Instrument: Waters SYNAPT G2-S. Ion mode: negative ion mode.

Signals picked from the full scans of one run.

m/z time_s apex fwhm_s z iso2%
849.746 745 1.8e2 51 - -
762.743 749 6.7e2 81 - -
728.703 749 3.2e2 71 - -
782.718 749 2.1e2 81 - -
364.866 753 4.2e2 48 - -
574.762 753 3.2e2 71 - -
644.746 753 3.2e2 104 - -
537.876 753 3.0e2 112 - -
166.981 753 2.8e2 44 - -
826.781 753 2.8e2 43 - -
114.989 753 2.7e2 23 - -
239.064 753 2.7e2 121 - -
779.724 753 2.0e2 28 - -
154.995 753 1.8e2 40 - -
839.736 753 1.6e2 36 - -
323.164 753 1.5e2 28 - -
383.183 758 4.5e2 61 - -
196.022 758 3.9e2 60 - -
778.733 758 2.6e2 36 - -
392.868 758 2.6e2 64 - -
521.898 758 2.4e2 23 - -
768.683 758 2.0e2 40 - -
321.205 761 1.3e3 32 - -
820.695 761 5.5e2 97 - -
752.715 761 5.2e2 25 - -
311.195 761 3.2e2 36 - -
377.155 761 2.6e2 15 - -
182.920 761 2.6e2 15 - -
195.062 761 2.3e2 88 - -
780.763 761 1.9e2 32 - -
279.159 766 1.3e3 25 - -
425.249 766 4.6e2 25 - -
600.766 766 4.1e2 36 - -
622.824 766 2.8e2 32 - -
224.997 766 2.8e2 108 - -
758.792 766 2.7e2 32 - -
448.813 766 2.6e2 51 - -
836.671 766 2.5e2 152 - -
167.973 766 2.4e2 48 - -
137.891 766 2.3e2 36 - -
569.824 766 2.1e2 16 - -
379.149 769 1.2e3 48 1 -
157.011 769 8.7e2 132 - -
266.931 769 3.9e2 28 - -
209.078 769 3.6e2 84 - -
586.796 769 3.4e2 23 - -
275.165 769 2.4e2 41 - -
265.933 769 2.2e2 84 - -
602.766 769 2.0e2 40 - -
282.902 769 1.9e2 40 - -
134.006 769 1.5e2 28 - -
418.874 773 6.2e2 52 - -
138.019 773 5.3e2 36 - -
236.958 773 2.2e2 40 - -
376.942 773 2.1e2 64 - -
366.862 773 1.9e2 28 - -
828.770 773 1.9e2 28 - -
164.034 773 1.9e2 32 - -
796.732 773 1.6e2 41 - -
220.953 778 4.7e2 53 - -
491.348 778 3.4e2 73 - -
137.023 778 3.1e2 76 - -
274.882 778 2.2e2 32 - -
340.998 778 2.0e2 20 - -
136.891 781 1.3e3 117 - -
205.936 781 4.8e2 33 - -
434.847 781 3.5e2 56 - -
144.044 781 2.4e2 112 - -
492.803 781 2.2e2 61 - -
351.215 786 7.2e2 33 - -
350.889 786 4.3e2 56 - -
796.685 786 4.3e2 40 - -
392.872 786 3.8e2 63 - -
812.665 786 2.7e2 20 - -
129.975 789 1.4e3 56 - -
280.904 789 8.7e2 127 - -
364.862 789 4.9e2 80 - -
294.179 789 3.4e2 60 - -
333.934 789 3.3e2 32 - -
432.848 794 1.0e3 76 - -
584.789 794 9.7e2 101 - -
710.735 794 8.6e2 23 - -
128.959 794 7.6e2 108 - -
778.717 794 7.1e2 28 - -
265.949 794 6.8e2 20 - -
637.813 794 6.2e2 15 - -
752.707 794 5.5e2 15 - -
125.928 794 4.6e2 20 - -
406.846 794 4.5e2 112 - -
844.728 794 4.0e2 20 - -
197.961 794 3.8e2 35 - -
670.750 794 3.8e2 12 - -
781.765 794 3.7e2 15 - -
822.708 794 3.6e2 32 - -
738.742 794 3.5e2 43 - -
326.183 794 2.9e2 48 - -
841.762 798 1.4e3 12 - -
736.736 798 1.3e3 37 - -
638.805 798 1.2e3 20 - -
542.817 798 1.1e3 15 - -
584.794 798 1.1e3 56 - -
334.916 798 1.1e3 15 - -
470.887 798 1.1e3 12 - -
196.945 798 1.1e3 140 - -
570.818 798 9.3e2 15 - -
263.874 798 8.9e2 37 - -
820.702 798 8.7e2 15 - -
654.776 798 7.9e2 15 - -
402.901 798 7.5e2 28 - -
516.806 798 6.8e2 32 - -
831.734 798 5.8e2 12 - -
712.734 798 4.6e2 15 - -
145.923 798 4.1e2 15 - -
521.906 798 3.2e2 23 - -
417.890 798 3.1e2 23 - -
748.818 798 3.1e2 23 - -
838.716 798 3.0e2 23 - -
790.796 801 5.6e2 20 - -
822.693 801 5.4e2 37 - -
135.894 801 4.6e2 45 - -
132.899 801 2.2e2 48 - -
325.180 806 1.4e3 33 - -
114.989 806 1.0e3 20 - -
476.826 806 5.8e2 45 - -
421.219 809 1.2e3 16 - -
268.865 809 1.0e3 16 - -
149.993 809 1.0e3 37 - -
135.970 809 8.7e2 24 - -
136.862 809 6.3e2 28 - -
288.615 814 1.4e3 16 - -
168.988 814 1.2e3 25 - -
184.875 814 1.0e3 16 - -
173.870 814 9.3e2 25 - -
261.848 814 7.8e2 16 - -
238.075 814 4.7e2 16 - -
224.059 818 1.1e3 16 - -
225.895 818 5.7e2 31 - -
246.073 818 5.2e2 20 - -
311.829 818 4.1e2 12 - -
410.777 818 1.7e2 56 - -
263.863 822 9.8e2 28 - -
323.850 822 8.4e2 48 - -
217.859 822 6.9e2 25 - -
407.806 822 6.5e2 20 - -
605.742 822 6.3e2 28 - -
191.934 822 6.0e2 24 - -
391.836 822 5.7e2 24 - -
618.771 822 4.8e2 20 - -
574.747 822 4.1e2 41 - -
410.806 822 3.4e2 23 - -
221.876 822 3.3e2 23 - -
401.826 822 3.3e2 36 - -
162.932 822 3.3e2 28 - -
369.854 822 3.1e2 28 - -
330.841 822 2.9e2 36 - -
507.764 822 2.4e2 33 - -
135.901 826 1.2e3 20 - -
488.818 826 1.1e3 39 - -
143.934 826 1.0e3 28 - -
350.852 826 8.9e2 20 - -
163.940 826 8.7e2 44 - -
218.866 826 8.1e2 20 - -
237.905 826 7.7e2 39 - -
166.909 826 7.0e2 28 - -
395.774 826 5.5e2 20 - -
459.821 826 5.1e2 33 - -
550.789 826 5.0e2 24 - -
394.884 826 4.3e2 56 - -
326.897 826 4.0e2 44 - -
193.916 826 3.6e2 52 - -
388.795 826 3.6e2 31 - -
227.892 826 3.5e2 20 - -
375.837 826 3.3e2 20 - -
508.761 826 3.1e2 23 - -
197.908 826 2.9e2 36 - -
346.835 826 2.9e2 39 - -
312.835 826 2.7e2 36 - -
199.940 826 2.6e2 48 - -
527.811 826 2.5e2 36 - -
434.799 826 2.0e2 23 - -
203.902 826 1.8e2 31 - -
299.811 826 1.4e2 20 - -
149.907 829 1.2e3 48 - -
167.917 829 9.7e2 51 - -
294.826 829 8.0e2 44 - -
206.971 829 7.7e2 36 - -
482.801 829 7.0e2 24 - -
241.897 829 6.6e2 44 - -
595.688 829 6.0e2 15 - -
443.823 829 5.5e2 33 - -
427.852 829 5.0e2 67 - -
537.755 829 4.8e2 28 - -
258.912 829 4.5e2 41 - -
354.829 829 4.2e2 24 - -
342.819 829 4.1e2 23 - -
495.730 829 4.1e2 23 - -
463.760 829 4.0e2 28 - -
469.776 829 3.7e2 16 - -
205.933 829 3.7e2 23 - -
456.780 829 3.3e2 39 - -
247.891 829 3.0e2 43 - -
285.905 829 2.8e2 56 - -
245.876 829 2.8e2 28 - -
393.779 829 2.8e2 20 - -
514.774 829 2.5e2 20 - -
378.774 829 2.5e2 33 - -
531.745 829 2.4e2 20 - -
321.852 829 2.2e2 43 - -
411.782 829 2.1e2 43 - -
358.871 829 2.1e2 31 - -
492.796 834 1.2e3 39 1 -
161.925 834 8.0e2 33 - -
117.935 834 7.9e2 33 - -
278.850 834 7.1e2 36 - -
359.864 834 4.8e2 56 1 -
478.762 834 4.3e2 23 - -
329.833 834 4.3e2 31 - -
428.789 834 4.1e2 13 - -
152.921 834 3.9e2 24 - -
196.911 834 3.5e2 20 - -
582.760 834 3.0e2 44 - -
659.695 834 2.9e2 33 - -
227.884 834 2.9e2 20 - -
137.899 834 2.8e2 23 - -
426.791 834 2.6e2 52 - -
438.777 834 2.2e2 35 - -
591.712 834 2.0e2 31 - -
466.841 834 1.7e2 21 - -
161.943 834 1.3e2 49 - -
240.903 837 1.3e3 39 1 -
233.928 837 5.7e2 56 - -
453.812 837 2.7e2 23 - -
486.823 837 2.6e2 33 - -
576.748 837 2.5e2 36 - -
264.869 837 2.5e2 36 - -
461.765 837 2.1e2 31 - -
237.926 837 2.1e2 24 - -
303.909 837 2.1e2 33 - -
710.712 837 1.4e2 24 - -
245.893 842 4.3e2 44 - -
279.855 842 3.4e2 24 - -
178.976 842 2.6e2 43 - -
445.821 842 2.0e2 31 - -
407.811 846 2.3e2 33 - -
644.732 846 2.3e2 21 - -
559.783 846 2.0e2 43 - -
291.862 846 1.6e2 28 - -
318.876 846 1.5e2 52 - -
303.843 850 1.8e2 20 - -
549.794 850 1.5e2 51 - -
335.884 854 3.1e2 48 - -
437.838 854 2.2e2 60 - -
669.792 854 1.8e2 36 - -
367.858 854 1.4e2 51 - -
188.931 854 1.2e2 31 - -
241.880 857 5.8e2 41 - -
244.878 857 3.2e2 16 - -
376.871 857 2.1e2 56 - -
443.859 865 5.1e2 16 - -
565.791 865 2.0e2 59 - -
248.899 870 3.9e2 31 - -
145.062 870 1.8e2 24 - -
316.882 873 1.7e2 28 - -
238.866 878 1.3e2 20 - -
160.892 881 3.3e2 44 - -
